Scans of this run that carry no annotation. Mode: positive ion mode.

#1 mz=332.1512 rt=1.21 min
```
Mz=105.0348 i=400
Mz=106.0409 i=147
Mz=107.9347 i=53
Mz=115.0513 i=98
Mz=125.0438 i=111
Mz=149.0597 i=999
Mz=150.0632 i=354
Mz=157.0167 i=107
Mz=160.0074 i=136
Mz=173.0959 i=136
Mz=173.9705 i=126
Mz=196.8000 i=77
Mz=207.0757 i=89
Mz=212.9232 i=81
Mz=234.9559 i=92
Mz=255.1594 i=109
Mz=279.8558 i=87
Mz=310.1776 i=151
```

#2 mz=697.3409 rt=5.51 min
```
Mz=137.1211 i=60
Mz=145.1015 i=76
Mz=162.1385 i=59
Mz=165.0913 i=71
Mz=199.1465 i=64
Mz=201.1237 i=58
Mz=242.2091 i=58
Mz=243.1929 i=63
Mz=260.2127 i=153
Mz=261.1577 i=62
Mz=261.2187 i=61
Mz=274.8733 i=72
Mz=276.1337 i=64
Mz=308.1298 i=66
Mz=337.1070 i=121
Mz=338.0969 i=69
Mz=355.1567 i=56
Mz=355.1979 i=69
Mz=358.1637 i=100
Mz=363.2153 i=144
Mz=363.2411 i=87
Mz=364.2157 i=56
Mz=389.1465 i=64
Mz=413.2267 i=68
Mz=535.2835 i=74
Mz=581.0818 i=70
Mz=633.5145 i=63
Mz=697.3393 i=999
```

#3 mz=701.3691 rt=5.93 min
```
Mz=95.0853 i=155
Mz=120.9216 i=129
Mz=133.0661 i=138
Mz=162.0985 i=173
Mz=170.0649 i=131
Mz=171.1153 i=134
Mz=181.9892 i=148
Mz=187.1498 i=185
Mz=195.1219 i=145
Mz=207.0755 i=152
Mz=261.0865 i=127
Mz=287.2456 i=145
Mz=307.1808 i=131
Mz=337.0990 i=157
Mz=342.1251 i=129
Mz=342.2023 i=148
Mz=379.2416 i=131
Mz=389.2323 i=480
Mz=390.2327 i=127
Mz=401.1816 i=173
Mz=407.1721 i=143
Mz=413.1584 i=150
Mz=427.9349 i=148
Mz=540.3436 i=143
Mz=559.2524 i=129
Mz=561.0496 i=141
Mz=643.3121 i=138
Mz=701.3771 i=999
```

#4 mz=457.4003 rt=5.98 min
```
Mz=93.0745 i=160
Mz=97.1042 i=158
Mz=98.0605 i=155
Mz=116.0749 i=265
Mz=121.1055 i=158
Mz=123.9416 i=183
Mz=150.1028 i=172
Mz=158.0572 i=152
Mz=158.0832 i=149
Mz=158.1222 i=191
Mz=159.0860 i=166
Mz=164.1527 i=141
Mz=169.0195 i=141
Mz=175.0341 i=155
Mz=190.9547 i=135
Mz=208.0897 i=155
Mz=225.1577 i=177
Mz=239.0598 i=200
Mz=241.0432 i=175
Mz=253.1125 i=146
Mz=282.2717 i=234
Mz=332.3175 i=197
Mz=334.3045 i=163
Mz=374.2227 i=191
Mz=380.3223 i=217
Mz=391.1331 i=197
Mz=398.3241 i=186
Mz=457.4014 i=999
```

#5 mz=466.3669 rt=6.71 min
```
Mz=47.9130 i=96
Mz=95.0488 i=96
Mz=109.0064 i=90
Mz=116.9784 i=105
Mz=150.0701 i=367
Mz=151.1251 i=101
Mz=168.0791 i=999
Mz=169.0872 i=140
Mz=173.1563 i=112
Mz=189.0724 i=88
Mz=191.1389 i=112
Mz=195.0752 i=95
Mz=209.0516 i=90
Mz=216.9832 i=110
Mz=236.8859 i=118
Mz=237.9548 i=101
Mz=293.1418 i=95
Mz=294.3123 i=86
Mz=298.0392 i=128
Mz=301.0081 i=98
Mz=312.3279 i=112
Mz=337.0745 i=86
Mz=337.1001 i=137
Mz=397.2389 i=95
Mz=423.1834 i=88
Mz=437.9536 i=93
Mz=448.3584 i=225
Mz=466.3658 i=221
```

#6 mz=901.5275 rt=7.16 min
```
Mz=111.1218 i=108
Mz=262.2507 i=166
Mz=287.1652 i=117
Mz=341.0073 i=110
Mz=353.0916 i=136
Mz=357.2536 i=119
Mz=366.0310 i=394
Mz=377.1584 i=125
Mz=382.2365 i=125
Mz=404.9695 i=125
Mz=422.2715 i=138
Mz=440.8864 i=149
Mz=500.4887 i=180
Mz=501.4778 i=123
Mz=517.8812 i=115
Mz=518.4913 i=999
Mz=519.4926 i=471
Mz=520.4893 i=138
Mz=520.5519 i=108
Mz=570.2740 i=110
Mz=593.2386 i=138
Mz=777.1880 i=115
Mz=786.3865 i=121
Mz=788.8970 i=110
Mz=804.4101 i=110
Mz=867.4695 i=108
Mz=883.5024 i=110
Mz=884.5433 i=214
```

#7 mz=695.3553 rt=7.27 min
```
Mz=133.0891 i=55
Mz=163.0389 i=46
Mz=163.0820 i=54
Mz=181.0840 i=46
Mz=184.0779 i=46
Mz=254.1728 i=46
Mz=257.9963 i=51
Mz=314.7630 i=49
Mz=321.1395 i=64
Mz=329.2405 i=47
Mz=336.1584 i=65
Mz=337.1042 i=999
Mz=338.1058 i=179
Mz=352.8972 i=49
Mz=356.2097 i=62
Mz=357.2395 i=193
Mz=358.2466 i=76
Mz=359.2399 i=75
Mz=360.1372 i=46
Mz=365.3276 i=59
Mz=368.1522 i=49
Mz=381.2404 i=285
Mz=382.2413 i=104
Mz=385.1916 i=60
Mz=409.2447 i=48
Mz=453.2723 i=47
Mz=499.1934 i=56
Mz=499.2645 i=49
```

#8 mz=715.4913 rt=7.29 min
```
Mz=209.0831 i=54
Mz=244.1518 i=31
Mz=281.1541 i=33
Mz=337.1046 i=61
Mz=353.2117 i=49
Mz=355.2250 i=71
Mz=356.2265 i=42
Mz=357.2427 i=278
Mz=358.2468 i=76
Mz=381.2415 i=999
Mz=382.2425 i=288
Mz=383.2488 i=72
Mz=401.2633 i=40
Mz=483.2550 i=31
```

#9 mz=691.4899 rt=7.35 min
```
Mz=104.1052 i=33
Mz=112.0858 i=35
Mz=210.0904 i=31
Mz=224.8121 i=30
Mz=240.8120 i=30
Mz=256.0147 i=31
Mz=261.1867 i=31
Mz=267.1475 i=30
Mz=297.1133 i=31
Mz=309.0204 i=37
Mz=337.1057 i=164
Mz=353.1593 i=34
Mz=355.2248 i=52
Mz=357.2414 i=999
Mz=358.2446 i=306
Mz=359.2445 i=38
Mz=360.2511 i=45
Mz=360.8135 i=35
Mz=379.2260 i=54
Mz=383.2517 i=32
Mz=393.2987 i=35
Mz=532.3793 i=33
Mz=533.3555 i=39
```

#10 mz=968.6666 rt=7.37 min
```
Mz=104.1076 i=129
Mz=140.0721 i=106
Mz=328.8986 i=60
Mz=357.2372 i=106
Mz=371.2641 i=67
Mz=388.0221 i=70
Mz=435.2288 i=62
Mz=473.2920 i=58
Mz=474.3081 i=78
Mz=495.0813 i=62
Mz=510.4012 i=116
Mz=515.0177 i=75
Mz=532.3766 i=999
Mz=533.3804 i=455
Mz=533.5187 i=77
Mz=535.3887 i=63
Mz=562.1879 i=67
Mz=562.2476 i=82
Mz=564.9611 i=86
Mz=590.3235 i=102
Mz=605.0579 i=57
Mz=640.3726 i=72
Mz=664.2917 i=71
Mz=665.3894 i=77
Mz=669.4073 i=66
Mz=696.9271 i=58
Mz=832.1935 i=62
Mz=943.5709 i=67
```

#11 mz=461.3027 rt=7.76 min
```
Mz=105.0730 i=75
Mz=122.0653 i=92
Mz=123.1196 i=85
Mz=131.0514 i=90
Mz=134.9877 i=81
Mz=137.1255 i=75
Mz=145.0630 i=90
Mz=147.1172 i=98
Mz=163.1048 i=82
Mz=165.9733 i=78
Mz=166.1014 i=81
Mz=174.9892 i=75
Mz=182.0482 i=84
Mz=189.1321 i=77
Mz=214.1343 i=74
Mz=227.1393 i=80
Mz=231.0990 i=78
Mz=238.1321 i=92
Mz=251.0922 i=95
Mz=264.1371 i=104
Mz=335.1350 i=77
Mz=349.2127 i=85
Mz=379.2944 i=84
Mz=397.3093 i=90
Mz=398.3004 i=88
Mz=458.3498 i=117
Mz=459.3315 i=77
Mz=461.3027 i=999
```

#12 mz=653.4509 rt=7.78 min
```
Mz=81.0659 i=43
Mz=140.0672 i=41
Mz=152.0108 i=45
Mz=156.9918 i=41
Mz=169.0298 i=65
Mz=181.0834 i=52
Mz=225.1755 i=40
Mz=237.1028 i=41
Mz=245.2087 i=49
Mz=272.1052 i=43
Mz=279.0878 i=55
Mz=289.1121 i=44
Mz=301.1525 i=53
Mz=311.2148 i=40
Mz=312.1202 i=47
Mz=327.2348 i=79
Mz=328.2388 i=48
Mz=337.1041 i=103
Mz=338.1039 i=55
Mz=349.2126 i=999
Mz=350.2161 i=267
Mz=351.2265 i=56
Mz=371.1526 i=46
Mz=413.2276 i=51
Mz=447.2998 i=45
Mz=481.2682 i=95
Mz=532.3277 i=48
Mz=542.2682 i=45
```

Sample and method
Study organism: Porites
Instrument: maXis
Sample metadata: method: maXis QTOF
Data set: Coral Interface Metabolomics
Tags: Coral
Accession: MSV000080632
